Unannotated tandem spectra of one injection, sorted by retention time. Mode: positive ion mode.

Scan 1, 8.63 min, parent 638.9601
strong (>30%): 117.091 175.135 313.200 325.201 337.106 389.253 447.298 505.340 621.424
medium (5-30%): 233.175

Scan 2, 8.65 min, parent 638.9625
strong (>30%): 115.076 117.092 157.121 175.136 325.201 337.108 389.255 447.292 505.340 563.378

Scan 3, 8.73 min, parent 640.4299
strong (>30%): 640.431
medium (5-30%): 115.077 325.199 337.104
weak (<5%): 97.066 117.092 185.117 389.254 445.282 637.425

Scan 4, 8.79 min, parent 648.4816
strong (>30%): 117.092 337.107
medium (5-30%): 87.044 99.080 108.087 115.077 157.126 175.134 233.174 338.109

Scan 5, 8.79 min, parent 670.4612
strong (>30%): 670.462
weak (<5%): 117.091 175.136 313.204 331.211 365.136 389.252 447.300 505.334 563.375

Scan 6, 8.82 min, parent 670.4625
strong (>30%): 670.463
medium (5-30%): 117.092
weak (<5%): 175.136 233.177 389.253 447.297 448.301 505.341 563.380 621.423

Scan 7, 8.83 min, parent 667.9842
strong (>30%): 117.092 175.134 186.127 389.255 447.298 505.339 621.420
medium (5-30%): 157.105 233.178 563.385

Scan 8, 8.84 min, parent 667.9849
strong (>30%): 117.093 157.126 175.135 233.177 313.201 389.256 447.297 505.338 563.382 621.425

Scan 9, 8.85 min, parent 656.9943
strong (>30%): 117.091 175.135 233.177 313.203 389.253 447.297 505.343 563.383 621.422
medium (5-30%): 331.210

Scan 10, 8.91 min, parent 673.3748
strong (>30%): 669.957 670.462 670.964 671.466
medium (5-30%): 407.207 669.459 673.372
weak (<5%): 408.216

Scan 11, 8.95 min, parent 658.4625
strong (>30%): 115.076 655.437 655.940
medium (5-30%): 117.091 173.118 311.184 387.238 445.280 503.320 656.444

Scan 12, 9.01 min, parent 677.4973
strong (>30%): 337.104 365.135
medium (5-30%): 99.082 108.087 115.075 117.090 157.123 175.133 338.107 366.139

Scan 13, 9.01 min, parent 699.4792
strong (>30%): 699.479
weak (<5%): 117.092 175.135 186.124 233.173 389.249 447.294 505.333 563.377 621.414

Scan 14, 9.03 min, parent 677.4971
strong (>30%): 337.105 365.136
medium (5-30%): 87.044 99.080 108.086 117.091 157.122 175.133 338.110 366.139

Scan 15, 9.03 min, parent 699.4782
strong (>30%): 699.478
weak (<5%): 117.091 157.104 175.133 313.199 389.251 447.295 505.335 563.381 621.419

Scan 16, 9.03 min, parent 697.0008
strong (>30%): 117.091 157.103 175.133 233.175 389.250 447.292 505.335 563.373 621.417 679.456

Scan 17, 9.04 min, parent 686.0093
strong (>30%): 117.091 157.122 175.133 233.175 389.251 447.293 505.336 563.379 621.422 679.457

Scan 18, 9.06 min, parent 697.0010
strong (>30%): 117.091 157.106 175.133 186.125 233.176 389.251 447.292 505.337 563.378 621.420

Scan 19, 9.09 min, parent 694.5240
strong (>30%): 115.076 117.092 175.133 313.200 331.210 389.253 447.294 505.334 563.378 621.417

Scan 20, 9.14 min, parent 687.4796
strong (>30%): 115.076 387.236 445.277 684.454 684.958
medium (5-30%): 117.091 175.130 311.179 389.252 685.459

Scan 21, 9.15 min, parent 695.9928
strong (>30%): 115.076 117.091 175.134 505.333 621.414
medium (5-30%): 99.080 185.114 387.239 503.318 563.380

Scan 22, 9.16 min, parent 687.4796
strong (>30%): 115.075 684.455 684.957 685.459
medium (5-30%): 117.092 175.134 387.235 389.251 445.276 685.962

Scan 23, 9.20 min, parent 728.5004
strong (>30%): 728.500
medium (5-30%): 117.091 389.251 724.972 725.472
weak (<5%): 175.134 447.294 563.377 621.422 679.461

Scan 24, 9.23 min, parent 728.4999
strong (>30%): 728.500
weak (<5%): 117.091 175.133 389.252 447.293 505.335 563.376 621.418 679.462 724.965

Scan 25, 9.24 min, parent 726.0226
strong (>30%): 117.091 175.134 186.124 389.252 447.293 505.335 563.376 621.418 679.461 724.471

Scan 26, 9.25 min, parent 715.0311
strong (>30%): 115.075 117.091 175.132 233.174 389.251 447.293 505.336 563.376 621.417 679.460

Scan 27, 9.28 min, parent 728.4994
strong (>30%): 728.499
weak (<5%): 117.092 157.102 186.124 389.250 447.294 505.336 563.376 621.418 679.457

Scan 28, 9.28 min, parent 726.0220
strong (>30%): 115.075 117.091 175.133 233.174 389.251 447.291 505.335 563.374 621.418 679.460

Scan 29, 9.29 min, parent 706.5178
strong (>30%): 108.085 115.075 117.091 175.133 365.136
medium (5-30%): 87.045 99.080 137.106 157.121 366.137

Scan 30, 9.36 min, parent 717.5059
strong (>30%): 713.979 714.479
medium (5-30%): 115.076 117.091 175.134 387.236 447.296 713.481 714.981 715.484

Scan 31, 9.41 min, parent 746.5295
strong (>30%): 117.091 175.133 233.174 389.253 447.294 505.335 563.377 621.418 679.464 737.500

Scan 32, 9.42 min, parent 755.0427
strong (>30%): 117.091 175.133 186.125 233.176 389.253 447.293 505.336 563.377 621.417 679.461

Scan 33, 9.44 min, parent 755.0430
strong (>30%): 117.091 157.104 175.132 186.124 389.251 447.294 505.334 563.376 621.417 679.461

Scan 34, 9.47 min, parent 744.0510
strong (>30%): 115.076 117.091 157.122 175.133 389.251 447.294 505.336 563.377 621.419 679.459

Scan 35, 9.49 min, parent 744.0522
strong (>30%): 115.075 117.091 175.133 233.174 389.251 447.293 505.335 563.375 621.419 679.461

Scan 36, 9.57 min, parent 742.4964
strong (>30%): 742.498
medium (5-30%): 87.045 115.076
weak (<5%): 117.091 175.132 389.249 505.333 563.376 679.464 719.492

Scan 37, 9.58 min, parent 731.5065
strong (>30%): 87.045 117.092 417.243 475.288 533.330 728.497
medium (5-30%): 157.122 184.071 359.205 591.363

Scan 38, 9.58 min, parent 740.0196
strong (>30%): 87.045 117.091 157.122 175.133 417.247 505.336 679.459 719.500 720.001 737.504

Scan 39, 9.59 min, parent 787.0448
strong (>30%): 787.044
medium (5-30%): 117.091 389.252 447.293 505.334 563.378 621.419
weak (<5%): 175.133 679.462 737.503

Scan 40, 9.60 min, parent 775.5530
strong (>30%): 117.091 157.122 175.133 233.175 389.251 447.294 505.335 563.376 621.422 679.461

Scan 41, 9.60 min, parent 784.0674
strong (>30%): 117.091 157.122 175.133 186.125 389.252 447.292 505.334 563.377 621.420 679.461

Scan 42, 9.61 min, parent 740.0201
strong (>30%): 87.045 117.090 157.123 417.248 475.290 505.329 538.215 679.461 719.506 737.497

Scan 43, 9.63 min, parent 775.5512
strong (>30%): 117.091 157.122 175.133 233.175 389.251 447.294 505.335 563.378 621.418 679.459

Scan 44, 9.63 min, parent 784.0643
strong (>30%): 117.091 175.133 186.125 233.174 389.251 447.293 505.334 563.377 621.419 679.461

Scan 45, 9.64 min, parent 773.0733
strong (>30%): 117.091 175.133 233.174 389.251 447.293 505.334 563.377 621.418 679.460 737.503

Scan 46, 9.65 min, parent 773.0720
strong (>30%): 115.075 117.091 157.123 175.133 389.250 447.292 505.335 563.376 621.420 679.462

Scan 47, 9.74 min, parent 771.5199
strong (>30%): 771.518
medium (5-30%): 115.076 117.091 175.133 389.251 447.293 505.336 563.379 621.421 679.462

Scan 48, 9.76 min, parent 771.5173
strong (>30%): 771.518
medium (5-30%): 87.045 115.075 175.133
weak (<5%): 117.091 157.122 447.293 505.332 621.415 679.458

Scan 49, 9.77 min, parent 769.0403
strong (>30%): 87.045 99.082 115.074 117.091 175.132 203.127 417.243 475.286 621.420 737.502

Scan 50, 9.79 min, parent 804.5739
strong (>30%): 117.091 175.133 233.175 389.252 447.292 505.336 563.379 621.420 679.456 737.505

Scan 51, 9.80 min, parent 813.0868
strong (>30%): 117.090 175.133 186.124 389.250 447.293 505.333 563.376 621.417 679.462 737.501

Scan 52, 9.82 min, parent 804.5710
strong (>30%): 117.091 175.133 186.124 233.176 389.252 447.293 505.335 563.376 621.420 679.460

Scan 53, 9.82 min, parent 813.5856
strong (>30%): 117.091 175.133 233.175 389.251 447.293 505.335 563.377 621.420 679.460 737.503

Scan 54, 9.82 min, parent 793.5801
strong (>30%): 108.086 115.075 117.091 137.107 157.122 175.133 233.175
medium (5-30%): 87.044 99.081 425.312

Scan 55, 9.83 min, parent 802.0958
strong (>30%): 115.075 117.091 175.133 233.175 389.251 447.293 505.333 563.376 621.418 679.461

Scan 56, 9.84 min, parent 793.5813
strong (>30%): 87.044 99.081 108.086 115.075 117.091 137.107 157.123 175.133 233.175
medium (5-30%): 166.128

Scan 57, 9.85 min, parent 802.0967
strong (>30%): 115.075 117.091 175.133 233.175 389.252 447.293 505.334 563.377 621.419 679.461

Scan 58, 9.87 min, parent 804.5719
strong (>30%): 115.075 117.091 175.133 233.175 389.251 447.293 505.335 563.377 621.419 679.462

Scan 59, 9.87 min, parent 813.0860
strong (>30%): 117.091 175.133 186.124 389.250 447.293 505.335 563.375 621.417 679.460 737.503

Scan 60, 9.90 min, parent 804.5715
strong (>30%): 115.075 117.091 175.133 389.250 447.293 505.336 563.376 621.418 679.462 801.043

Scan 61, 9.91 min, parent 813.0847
strong (>30%): 117.091 175.132 186.124 389.251 447.293 505.335 563.375 621.418 679.459 737.502

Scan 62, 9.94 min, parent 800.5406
strong (>30%): 800.539
medium (5-30%): 115.075 117.091 175.133 389.251 447.292 505.335 563.378 621.420 679.462

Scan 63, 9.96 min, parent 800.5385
strong (>30%): 800.539
medium (5-30%): 87.045 115.075 117.091 175.133 389.251 447.294 505.336 563.379 621.421

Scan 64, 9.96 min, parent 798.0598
strong (>30%): 87.044 115.075 117.091 157.122 175.133 233.175 475.287 795.544
medium (5-30%): 417.245 679.459

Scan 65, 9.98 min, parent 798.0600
strong (>30%): 87.045 99.080 115.076 117.091 157.122 175.133 233.176 475.288 533.329 795.545

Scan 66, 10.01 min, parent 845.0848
strong (>30%): 845.085
medium (5-30%): 117.090 389.252 447.292 505.335 563.377 621.419 679.458 737.502 843.576

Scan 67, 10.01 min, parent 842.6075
strong (>30%): 117.091 175.132 186.125 389.250 447.293 505.335 563.377 621.417 679.459 737.503

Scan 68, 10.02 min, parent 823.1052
strong (>30%): 99.081 108.086 115.075 117.091 137.106 157.123 175.133 233.175
medium (5-30%): 87.044 166.127

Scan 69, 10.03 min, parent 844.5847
strong (>30%): 844.584
medium (5-30%): 117.091 389.251 447.292 505.334 563.377 621.417 679.461
weak (<5%): 175.133 737.504

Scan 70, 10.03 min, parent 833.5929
strong (>30%): 115.075 117.091 175.132 233.175 389.251 447.292 505.334 563.375 621.418 679.459

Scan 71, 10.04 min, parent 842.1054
strong (>30%): 117.091 175.133 233.174 389.251 447.293 505.334 563.376 621.417 679.460 737.503

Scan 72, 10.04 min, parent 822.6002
strong (>30%): 108.086 115.075 117.090 137.107 157.122 175.133 233.175
medium (5-30%): 87.045 99.080 166.127

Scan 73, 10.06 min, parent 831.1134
strong (>30%): 115.075 117.091 175.133 233.175 389.252 447.292 505.335 563.376 621.420 679.462

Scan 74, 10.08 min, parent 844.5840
strong (>30%): 844.583
medium (5-30%): 117.091 389.251 447.292 505.335 563.375 621.419 679.459 737.502
weak (<5%): 186.124

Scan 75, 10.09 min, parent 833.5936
strong (>30%): 117.091 175.133 233.175 389.250 447.292 505.334 563.376 621.420 679.459 830.063

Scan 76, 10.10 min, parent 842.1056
strong (>30%): 117.091 175.133 389.251 447.293 505.335 563.377 621.418 679.459 737.502 795.544

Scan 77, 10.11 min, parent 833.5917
strong (>30%): 115.075 117.091 175.133 389.251 447.294 505.335 563.376 621.418 679.460 830.062

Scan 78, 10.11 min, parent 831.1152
strong (>30%): 117.091 175.133 389.250 447.293 505.334 563.376 621.418 679.461 737.503 829.561

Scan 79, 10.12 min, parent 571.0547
strong (>30%): 571.052
medium (5-30%): 174.071 203.091 232.113 247.049 249.064 337.102 389.249 447.294 505.334

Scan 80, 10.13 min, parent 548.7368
strong (>30%): 87.045 99.079 115.076 117.091 175.133 233.177 337.104
medium (5-30%): 108.086 338.107 545.386

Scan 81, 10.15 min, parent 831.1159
strong (>30%): 117.091 175.132 829.561
medium (5-30%): 233.174 389.250 447.292 505.335 563.376 621.418 679.461

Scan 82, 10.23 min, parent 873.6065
strong (>30%): 873.605
medium (5-30%): 117.091 175.133 389.252 447.292 505.335 563.376 621.418 679.463 737.503

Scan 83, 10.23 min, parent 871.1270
strong (>30%): 117.091 175.133 233.174 389.251 447.293 505.335 563.378 621.416 679.459 737.503

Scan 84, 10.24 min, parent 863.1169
strong (>30%): 117.091 175.132 233.176 389.250 447.292 505.334 563.376 621.419 679.461 737.505

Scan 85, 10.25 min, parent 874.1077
strong (>30%): 874.107
medium (5-30%): 117.091 389.251 447.295 505.337 563.376 621.420 679.461 737.503 872.599

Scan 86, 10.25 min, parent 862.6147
strong (>30%): 115.075 117.091 157.123 175.133 233.174 389.253 447.292 505.335 563.375 679.460

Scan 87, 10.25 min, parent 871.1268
strong (>30%): 117.091 175.133 186.124 389.251 447.293 505.334 563.376 621.420 679.460 737.502

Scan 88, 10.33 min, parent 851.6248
strong (>30%): 87.044 108.086 115.075 117.091 137.107 157.122 175.133 233.175
medium (5-30%): 99.081 166.129

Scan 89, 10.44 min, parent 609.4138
strong (>30%): 609.414
medium (5-30%): 117.091 174.072 203.093 232.113 311.296 389.251 447.292 505.336 563.376

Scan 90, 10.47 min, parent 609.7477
strong (>30%): 609.748
medium (5-30%): 174.072 203.092 249.061 389.249 447.293 505.335 563.378
weak (<5%): 155.078 232.111

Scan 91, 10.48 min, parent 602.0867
strong (>30%): 115.075 117.092 175.134 389.251 409.267 438.290 447.293 467.310 505.334 563.378

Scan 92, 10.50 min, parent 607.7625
strong (>30%): 155.078 174.072 203.092 232.114 261.135 389.250 447.292 467.309 505.336 563.377

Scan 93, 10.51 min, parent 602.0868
strong (>30%): 117.092 175.133 380.247 389.252 409.269 438.289 447.293 467.310 505.337 563.380

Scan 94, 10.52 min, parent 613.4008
strong (>30%): 609.749 610.083 610.419
medium (5-30%): 174.072 209.032 249.062 365.146 481.228 563.377 610.752

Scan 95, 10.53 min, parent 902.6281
strong (>30%): 902.626
medium (5-30%): 117.091 157.121 389.252 447.293 505.337 563.377 621.419 679.460 737.502

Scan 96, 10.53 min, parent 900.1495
strong (>30%): 117.091 175.133 186.124 447.293 505.335 563.378 621.419 679.461 737.503 795.545

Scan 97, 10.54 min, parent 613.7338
strong (>30%): 174.073 203.093 209.030 249.063 563.377 610.084 610.417 610.755
medium (5-30%): 247.047 307.106

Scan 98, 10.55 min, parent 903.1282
strong (>30%): 903.128
medium (5-30%): 117.091 175.134 447.293 505.335 563.377 621.420 679.461 737.504 795.544

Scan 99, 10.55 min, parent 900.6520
strong (>30%): 117.091 175.134 389.252 447.292 505.333 563.377 621.419 679.462 737.505 795.545

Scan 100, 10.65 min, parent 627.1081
strong (>30%): 117.091 203.094 389.249 438.291 447.292 467.310 505.333 563.380 621.419 624.034

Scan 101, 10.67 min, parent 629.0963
strong (>30%): 629.096
medium (5-30%): 117.090 232.113 389.252 409.268 438.290 447.294 505.337 563.379 621.421

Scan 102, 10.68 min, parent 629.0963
strong (>30%): 629.095
medium (5-30%): 117.090 174.072 232.114 389.252 438.288 447.291 505.334 563.378 621.416

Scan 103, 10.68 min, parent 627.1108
strong (>30%): 117.091 174.073 175.133 389.251 438.291 447.292 505.334 563.377 621.421 624.034

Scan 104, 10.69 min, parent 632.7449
strong (>30%): 629.096 629.431 629.762
medium (5-30%): 174.073 203.094 247.046 249.065 505.333 621.418 630.098

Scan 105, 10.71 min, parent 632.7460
strong (>30%): 629.097 629.431 629.764
medium (5-30%): 174.073 203.093 232.112 249.061 365.145 621.417 630.099

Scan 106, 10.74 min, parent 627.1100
strong (>30%): 117.091 174.073 232.114 389.252 409.266 438.288 447.292 505.336 563.376 621.419

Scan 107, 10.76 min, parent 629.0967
strong (>30%): 629.098
medium (5-30%): 117.091 232.115 389.252 409.268 438.291 447.293 505.334 563.377 621.419

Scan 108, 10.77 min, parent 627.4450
strong (>30%): 117.091 232.113 389.250 409.268 438.290 447.294 467.309 505.334 563.376 621.419

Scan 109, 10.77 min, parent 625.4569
strong (>30%): 622.029
medium (5-30%): 117.091 389.251 409.268 447.293 505.334 540.007 563.378 621.418 623.032

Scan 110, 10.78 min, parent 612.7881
strong (>30%): 87.044 108.086 115.075 117.091 157.123 175.133 233.176 389.251 447.294 505.335

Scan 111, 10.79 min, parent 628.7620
strong (>30%): 628.761
medium (5-30%): 117.092 174.072 389.250 409.267 438.287 447.292 505.336 563.376 621.418

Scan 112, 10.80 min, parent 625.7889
strong (>30%): 389.250 438.291 447.293 621.420 622.028 623.032
medium (5-30%): 117.091 409.267 505.335 563.376

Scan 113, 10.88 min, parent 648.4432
strong (>30%): 337.105 648.443
medium (5-30%): 213.931 338.109 389.254 438.284 447.291 505.333 563.375 621.418

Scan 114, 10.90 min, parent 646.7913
strong (>30%): 117.091 175.132 337.104 389.252 409.268 438.286 447.292 505.333 563.374 621.417

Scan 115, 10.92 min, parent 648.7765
strong (>30%): 337.104 648.777
medium (5-30%): 117.091 389.252 438.287 447.291 467.311 505.332 563.375 621.419

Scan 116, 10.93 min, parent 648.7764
strong (>30%): 337.104 648.778
medium (5-30%): 389.253 409.270 438.289 447.292 467.310 505.334 563.378 621.419

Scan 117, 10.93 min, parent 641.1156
strong (>30%): 117.091 175.132 389.252 409.266 438.290 447.292 467.309 496.334 505.337 563.376

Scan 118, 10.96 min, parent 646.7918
strong (>30%): 117.091 380.248 389.251 409.267 438.287 447.292 467.308 505.335 563.377 621.417

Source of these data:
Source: Homo sapiens
MS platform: maXis
Preparation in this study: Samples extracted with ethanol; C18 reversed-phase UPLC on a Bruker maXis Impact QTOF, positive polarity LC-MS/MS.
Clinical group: healthy late preterm infant
Material: feces
Method: C18 RP-UPLC maXis Impact positive mode
Repository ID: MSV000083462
